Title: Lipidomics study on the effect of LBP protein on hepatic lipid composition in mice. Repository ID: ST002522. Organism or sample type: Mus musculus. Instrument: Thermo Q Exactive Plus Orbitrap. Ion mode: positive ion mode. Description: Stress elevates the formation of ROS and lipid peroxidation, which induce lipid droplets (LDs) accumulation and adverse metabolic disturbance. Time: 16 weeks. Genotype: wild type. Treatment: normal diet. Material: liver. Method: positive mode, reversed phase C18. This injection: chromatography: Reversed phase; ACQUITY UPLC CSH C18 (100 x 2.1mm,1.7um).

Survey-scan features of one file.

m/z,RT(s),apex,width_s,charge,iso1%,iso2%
277.217,1035,5.6e5,9,-,-,-
263.238,1035,4.9e5,9,-,-,-
898.721,1035,4.3e5,8,-,-,-
488.397,1035,4.1e5,8,-,-,-
802.701,1035,3.8e5,7,-,-,-
290.160,1035,2.1e5,7,-,-,-
251.201,1037,7.3e5,10,-,-,-
365.107,1037,3.9e5,8,-,-,-
438.380,1037,2.1e5,7,-,-,-
610.187,1038,1.1e6,10,-,-,-
518.407,1038,5.9e5,9,-,-,-
628.555,1043,1.1e6,11,-,-,-
355.285,1043,1.0e6,26,-,-,-
839.792,1045,1.0e6,10,-,-,-
300.146,1046,1.0e6,126,-,-,-
897.792,1048,1.4e6,5,1,48,-
1734.568,1048,8.7e5,4,-,-,-
1732.559,1048,6.7e5,6,-,-,-
900.752,1048,6.0e5,5,-,-,-
249.186,1048,3.2e5,7,-,-,-
216.701,1049,1.5e6,6,-,-,-
887.747,1049,1.1e6,5,-,-,-
216.708,1049,1.1e6,6,-,-,-
684.206,1049,7.2e5,9,-,-,-
277.217,1049,6.5e5,9,-,-,-
798.748,1049,6.4e5,9,-,-,-
764.577,1049,6.3e5,7,-,-,-
611.188,1049,6.2e5,8,-,-,-
328.322,1049,5.8e5,8,-,-,-
271.227,1049,5.4e5,8,-,-,-
286.238,1049,4.9e5,8,-,-,-
313.238,1049,4.4e5,5,-,-,-
504.391,1049,4.2e5,7,-,-,-
206.446,1049,3.5e5,5,-,-,-
253.217,1049,3.2e5,7,-,-,-
311.259,1050,5.3e5,9,-,-,-
353.270,1050,4.4e5,7,-,-,-
227.128,1050,3.9e5,5,-,-,-
212.694,1050,3.1e5,5,-,-,-
282.280,1052,6.5e5,9,-,-,-
279.160,1052,6.3e5,9,-,-,-
801.697,1052,6.3e5,7,-,-,-
846.706,1052,6.0e5,7,-,-,-
281.248,1052,5.0e5,9,-,-,-
750.561,1052,3.4e5,7,-,-,-
235.206,1052,3.3e5,5,-,-,-
327.254,1053,9.3e5,9,-,-,-
229.144,1053,5.8e5,8,-,-,-
612.559,1053,5.4e5,8,-,-,-
255.233,1053,5.1e5,8,-,-,-
865.812,1055,1.1e6,7,-,-,-
221.445,1055,6.1e5,7,-,-,-
391.286,1056,1.1e6,177,-,-,-
263.238,1057,7.3e5,26,-,-,-
256.265,1057,6.1e5,174,-,-,-
953.778,1059,8.1e5,10,-,-,-
856.816,1060,8.0e5,36,-,-,-
217.108,1061,6.1e5,172,-,-,-
1718.537,1061,5.7e5,8,1,116,-
838.825,1062,1.1e6,4,-,-,-
852.879,1062,8.7e5,6,-,-,-
904.836,1062,8.7e5,59,1,85,-
1695.537,1062,4.4e5,6,-,-,-
314.279,1062,4.4e5,164,-,-,-
872.774,1062,3.5e5,6,-,-,-
241.217,1062,2.5e5,160,-,-,-
519.410,1062,2.4e5,21,-,-,-
299.222,1062,2.3e5,5,-,-,-
227.201,1062,2.0e5,75,-,-,-
328.258,1062,1.9e5,8,-,-,-
339.291,1064,5.6e5,170,-,-,-
925.747,1064,3.0e5,36,-,-,-
810.756,1064,2.7e5,13,-,-,-
214.437,1064,1.7e5,5,-,-,-
474.380,1064,1.4e5,5,-,-,-
311.259,1065,5.0e5,174,-,-,-
1690.508,1065,3.7e5,6,-,-,-
329.270,1065,2.0e5,150,-,-,-
960.899,1066,6.1e5,6,-,-,-
265.253,1066,1.9e5,24,-,-,-
212.950,1066,1.5e5,13,-,-,-
219.958,1066,1.5e5,5,-,-,-
1716.611,1067,1.4e6,6,1,54,-
1743.637,1067,1.4e6,6,1,124,69
1776.621,1067,9.8e5,6,1,83,52
384.336,1067,9.4e5,204,-,-,-
981.810,1067,5.5e5,5,-,-,-
1775.611,1067,5.2e5,6,-,-,-
971.782,1067,4.8e5,5,-,-,-
285.243,1067,3.3e5,13,-,-,-
241.181,1067,2.7e5,81,-,-,-
358.369,1067,2.6e5,115,-,-,-
257.139,1067,2.4e5,63,-,-,-
201.113,1067,2.0e5,73,-,-,-
381.316,1067,1.6e5,14,-,-,-
225.113,1067,1.5e5,20,-,-,-
265.144,1067,1.2e5,12,-,-,-
1771.668,1069,8.1e5,5,1,96,-
578.525,1069,5.3e5,58,-,-,-
280.098,1069,4.1e5,165,-,-,-
265.181,1069,2.9e5,32,-,-,-
212.694,1069,2.7e5,18,-,-,-
237.186,1069,2.7e5,24,-,-,-
852.928,1069,2.7e5,13,-,-,-
297.207,1069,2.5e5,9,-,-,-
516.392,1069,2.4e5,39,-,-,-
383.318,1069,2.3e5,147,-,-,-
239.165,1069,2.2e5,13,-,-,-
219.708,1069,2.2e5,32,-,-,-
223.134,1069,2.2e5,12,-,-,-
237.222,1070,3.4e5,164,-,-,-
664.460,1070,3.3e5,21,-,-,-
267.233,1070,2.7e5,35,-,-,-
356.354,1070,2.5e5,85,-,-,-
587.473,1070,2.3e5,28,-,-,-
261.222,1070,2.1e5,169,-,-,-
212.700,1070,2.1e5,22,-,-,-
294.216,1070,1.6e5,9,-,-,-
629.558,1071,2.2e5,173,-,-,-
225.222,1071,1.5e5,165,-,-,-
948.899,1073,1.2e6,12,1,61,-
832.739,1073,4.6e5,17,-,-,-
253.217,1073,3.8e5,174,-,-,-
872.723,1073,2.2e5,17,-,-,-
344.229,1073,1.8e5,61,-,-,-
292.228,1073,1.5e5,16,-,-,-
206.692,1073,1.4e5,20,-,-,-
1664.496,1074,1.4e6,15,1,89,56
279.094,1074,1.2e6,175,-,-,-
1694.535,1074,1.0e6,12,1,38,-
1719.546,1074,5.7e5,16,-,-,-
881.759,1074,5.6e5,162,-,-,-
1690.504,1074,5.4e5,19,1,115,-
1659.543,1074,4.8e5,9,1,94,73
853.904,1074,4.0e5,20,-,-,-
438.380,1074,4.0e5,19,-,-,-
482.407,1074,3.9e5,154,-,-,-
915.717,1074,3.7e5,62,1,54,-
419.317,1074,3.1e5,160,-,-,-
897.862,1074,2.7e5,5,-,-,-
242.122,1074,2.7e5,53,-,-,-
1685.559,1074,2.1e5,5,1,165,-
1713.589,1074,2.1e5,12,1,127,-
228.233,1074,2.0e5,152,-,-,-
614.487,1074,2.0e5,97,-,-,-
330.301,1074,1.8e5,167,-,-,-
219.953,1074,1.7e5,46,-,-,-
371.281,1074,1.6e5,16,-,-,-
355.249,1074,1.3e5,23,-,-,-
404.302,1074,9.9e4,9,-,-,-
873.735,1075,1.4e6,39,1,59,23
843.745,1075,2.0e5,71,-,-,-
214.437,1075,2.0e5,22,-,-,-
288.254,1075,1.9e5,156,-,-,-
221.191,1075,1.4e5,13,-,-,-
981.282,1075,1.1e5,19,-,-,-
839.793,1077,7.0e5,49,-,-,-
274.275,1077,6.0e5,166,-,-,-
556.444,1077,2.0e5,78,-,-,-
209.154,1077,1.6e5,48,-,-,-
549.489,1077,1.0e5,9,-,-,-
612.559,1078,8.0e5,171,-,-,-
967.869,1078,4.3e5,5,-,-,-
424.365,1078,2.4e5,77,-,-,-
401.343,1078,2.3e5,147,-,-,-
221.155,1078,1.8e5,146,-,-,-
255.196,1078,1.7e5,153,-,-,-
220.463,1078,1.7e5,46,-,-,-
532.387,1078,1.5e5,59,-,-,-
214.442,1078,1.3e5,37,-,-,-
225.186,1078,1.2e5,20,-,-,-
237.113,1078,9.4e4,15,-,-,-
942.857,1079,1.0e6,5,-,-,-
852.708,1079,6.7e5,43,-,-,-
852.727,1079,4.8e5,17,-,-,-
1006.978,1079,3.6e5,8,-,-,-
902.768,1079,3.0e5,23,1,54,-
852.681,1079,2.3e5,20,-,-,-
917.719,1079,2.2e5,15,-,-,-
873.779,1079,2.1e5,16,-,-,-
942.738,1079,2.1e5,35,-,-,-
439.383,1079,1.7e5,19,-,-,-
385.338,1079,1.5e5,16,-,-,-
295.191,1079,1.1e5,20,-,-,-
259.119,1079,1.0e5,9,-,-,-
307.228,1079,9.8e4,9,-,-,-
594.657,1081,2.3e5,9,-,-,-
253.144,1081,1.3e5,37,-,-,-
530.408,1081,1.3e5,78,-,-,-
213.149,1081,1.2e5,25,-,-,-
640.555,1081,1.1e5,12,-,-,-
500.396,1081,1.1e5,9,-,-,-
269.249,1082,2.7e5,141,-,-,-
223.170,1082,2.6e5,160,-,-,-
976.931,1082,2.0e5,13,-,-,-
272.150,1082,1.6e5,15,-,-,-
255.124,1082,1.4e5,14,-,-,-
977.934,1083,2.4e5,8,-,-,-
275.119,1083,2.1e5,156,-,-,-
343.249,1083,1.5e5,19,-,-,-
